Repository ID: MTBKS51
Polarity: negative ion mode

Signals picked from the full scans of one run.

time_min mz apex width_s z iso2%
7.97 127.867 2.1e1 7 - -
7.97 112.985 5.1e0 10 - -
7.97 218.878 5.1e0 4 - -
7.97 610.619 2.0e0 4 - -
7.98 115.920 3.3e1 20 - -
7.98 469.777 5.1e0 3 - -
7.99 199.847 6.2e0 4 - -
7.99 153.881 6.1e0 4 - -
7.99 634.017 5.1e0 4 - -
7.99 151.867 4.4e0 4 - -
7.99 164.828 4.1e0 5 - -
8.00 160.840 1.2e1 5 - -
8.01 144.918 1.8e1 16 - -
8.01 175.872 4.1e0 3 - -
8.01 617.029 3.0e0 6 - -
8.02 190.874 6.1e0 4 - -
8.02 401.157 3.0e0 5 - -
8.03 117.923 1.4e1 6 - -
8.03 154.942 5.1e0 5 - -
8.03 189.865 3.0e0 6 - -
8.04 206.970 2.4e1 5 - -
8.04 173.866 1.1e1 8 - -
8.04 426.090 5.1e0 3 - -
8.04 174.824 2.0e0 5 - -
8.05 183.014 1.6e1 7 - -
8.05 188.865 5.1e0 5 - -
8.06 100.930 1.7e1 8 - -
8.06 564.101 4.1e0 7 - -
8.06 188.841 2.0e0 6 - -
8.07 115.922 3.4e1 9 - -
8.07 199.858 7.1e0 4 - -
8.08 162.841 1.2e1 3 - -
8.09 145.927 1.3e1 6 - -
8.09 141.864 5.1e0 3 - -
8.09 175.864 2.0e0 3 - -
8.10 117.929 1.9e1 8 - -
8.10 162.981 1.4e1 12 - -
8.10 170.833 6.1e0 4 - -
8.11 103.922 1.8e1 4 - -
8.11 134.893 1.6e1 12 - -
8.11 187.851 6.0e0 4 - -
8.11 235.918 4.1e0 7 - -
8.12 101.941 8.1e0 3 - -
8.12 518.102 3.0e0 5 - -
8.13 114.936 1.2e1 9 - -
8.13 157.860 6.4e0 4 - -
8.13 104.926 5.1e0 6 - -
8.13 188.836 3.1e0 3 - -
8.14 125.871 3.4e1 7 - -
8.14 146.934 1.7e1 8 - -
8.14 562.102 1.2e1 4 - -
8.14 122.887 6.1e0 4 - -
8.14 200.864 3.0e0 5 - -
8.14 143.864 3.0e0 4 - -
8.14 112.982 5.3e0 5 - -
8.15 125.933 1.4e1 7 - -
8.15 135.903 9.1e0 5 - -
8.15 136.901 6.1e0 2 - -
8.15 469.768 5.1e0 6 - -
8.15 119.913 4.1e0 5 - -
8.16 127.869 2.2e1 16 - -
8.16 134.985 1.6e1 2 - -
8.16 159.870 5.1e0 5 - -
8.17 160.843 1.3e1 7 - -
8.17 180.895 3.0e0 3 - -
8.18 141.861 6.1e0 4 - -
8.18 137.887 6.1e0 3 - -
8.18 274.790 2.0e0 5 - -
8.19 190.919 8.1e0 10 - -
8.19 118.934 9.1e0 6 - -
8.19 129.871 3.0e0 4 - -
8.19 164.825 3.0e0 4 - -
8.20 173.872 9.1e0 7 - -
8.20 156.901 3.0e0 3 - -
8.21 118.993 9.7e0 5 - -
8.21 234.833 5.1e0 4 - -
8.22 206.968 2.4e1 4 - -
8.22 100.933 2.3e1 6 - -
8.22 142.937 2.0e0 3 - -
8.23 171.922 4.1e0 4 - -
8.24 114.937 1.5e1 4 - -
8.24 136.890 8.7e0 3 - -
8.24 172.830 8.1e0 5 - -
8.24 207.837 7.1e0 8 - -
8.24 157.863 6.1e0 4 - -
8.24 141.872 6.3e0 3 - -
8.25 143.862 8.1e0 7 - -
8.25 1210.355 2.0e0 3 - -
8.25 951.426 2.0e0 4 - -
8.26 190.879 6.1e0 4 - -
8.26 128.879 5.1e0 5 - -
8.27 120.904 2.0e0 4 - -
8.28 155.862 6.1e0 4 - -
8.28 122.893 5.9e0 5 - -
8.29 542.748 3.0e0 4 - -
8.30 117.929 2.1e1 6 - -
8.30 125.925 1.6e1 10 - -
8.30 183.016 9.1e0 5 - -
8.30 161.867 6.1e0 3 - -
8.31 117.925 1.9e1 4 - -
8.32 125.874 3.3e1 14 - -
8.32 114.934 1.2e1 6 - -
8.33 162.977 1.2e1 4 - -
8.33 136.889 7.1e0 11 - -
8.33 104.940 2.0e0 4 - -
8.34 195.814 1.2e1 4 - -
8.34 183.012 1.2e1 5 - -
8.34 157.865 6.1e0 3 - -
8.34 127.943 3.0e0 6 - -
8.35 142.941 3.0e0 4 - -
8.35 178.842 4.1e0 5 - -
8.35 232.902 3.0e0 4 - -
8.36 430.790 5.1e0 4 - -
8.37 991.464 3.0e0 3 - -
8.38 206.968 2.0e1 6 - -
8.38 145.930 1.6e1 9 - -
8.39 134.892 1.5e1 5 - -
8.39 187.978 4.1e0 5 - -
8.40 188.850 6.1e0 3 - -
8.40 463.703 2.0e0 3 - -
8.41 127.871 2.3e1 9 - -
8.41 100.929 1.8e1 12 - -
8.41 134.897 1.5e1 5 - -
8.41 129.870 6.1e0 5 - -
8.41 118.937 7.0e0 4 - -
8.41 188.916 5.1e0 3 - -
8.41 878.500 2.0e0 4 - -
8.42 144.918 1.3e1 5 - -
8.42 103.915 1.0e1 4 - -
8.43 146.939 1.2e1 3 - -
8.43 141.868 9.1e0 12 - -
8.43 122.890 7.1e0 6 - -
8.44 162.980 1.2e1 5 - -
8.44 155.867 8.1e0 4 - -
8.44 128.880 4.1e0 4 - -
8.44 327.794 2.0e0 4 - -
8.46 197.804 1.1e1 3 - -
8.46 160.836 1.0e1 4 - -
8.46 118.994 1.1e1 7 - -
8.46 112.985 5.1e0 5 - -
8.47 172.842 1.0e1 5 - -
8.47 577.130 3.0e0 3 - -
8.47 563.109 3.0e0 4 - -
8.48 165.855 7.1e0 5 - -
8.48 135.906 5.1e0 3 - -
8.48 152.895 4.1e0 5 - -
8.48 343.796 3.0e0 3 - -
8.49 170.821 6.1e0 5 - -
8.49 190.889 5.1e0 4 - -
8.50 103.920 1.7e1 4 - -
8.50 207.833 1.0e1 6 - -
8.51 162.839 1.0e1 5 - -
8.51 123.896 7.1e0 4 - -
8.52 1736.848 2.0e0 5 - -
8.52 163.854 1.1e1 4 - -
8.52 317.847 4.1e0 3 - -
8.52 118.015 3.0e0 3 - -
8.53 135.900 1.4e1 4 - -
8.53 969.508 3.0e0 3 - -
8.54 162.985 1.1e1 6 - -
8.54 352.844 1.0e1 3 - -
8.54 112.984 7.1e0 3 - -
8.55 183.011 1.5e1 3 - -
8.55 232.823 2.0e0 4 - -
8.57 134.892 1.7e1 12 - -
8.57 199.849 8.1e0 7 - -
8.57 143.863 6.1e0 2 - -
8.57 127.934 5.1e0 5 - -
8.57 307.846 5.1e0 5 - -
8.57 110.946 2.0e0 4 - -
8.57 100.934 1.8e1 3 - -
8.57 101.938 1.0e1 4 - -
8.57 114.930 1.0e1 12 - -
8.58 127.870 2.6e1 19 - -
8.58 135.904 1.2e1 4 - -
8.58 143.982 6.1e0 4 - -
8.58 174.861 4.3e0 7 - -
8.59 206.968 1.8e1 4 - -
8.59 178.979 1.4e1 7 - -
8.59 741.450 3.0e0 4 - -
8.59 173.932 3.0e0 4 - -
8.60 187.975 6.1e0 4 - -
8.60 103.948 3.7e0 4 - -
8.60 179.839 3.0e0 4 - -
8.60 167.856 2.0e0 4 - -
8.61 146.935 1.7e1 7 - -
8.61 129.870 1.0e1 7 - -
8.61 134.988 1.0e1 4 - -
8.62 110.952 2.0e0 3 - -
8.63 206.973 2.1e1 3 - -
8.63 100.929 1.9e1 5 - -
8.63 190.925 9.1e0 6 - -
8.63 123.874 3.0e0 6 - -
8.63 182.860 3.0e0 6 - -
8.63 153.874 7.1e0 8 - -
8.63 130.887 4.1e0 3 - -
8.64 144.922 1.4e1 5 - -
8.65 142.873 5.1e0 4 - -
8.66 125.929 2.1e1 5 - -
8.66 157.865 6.1e0 2 - -
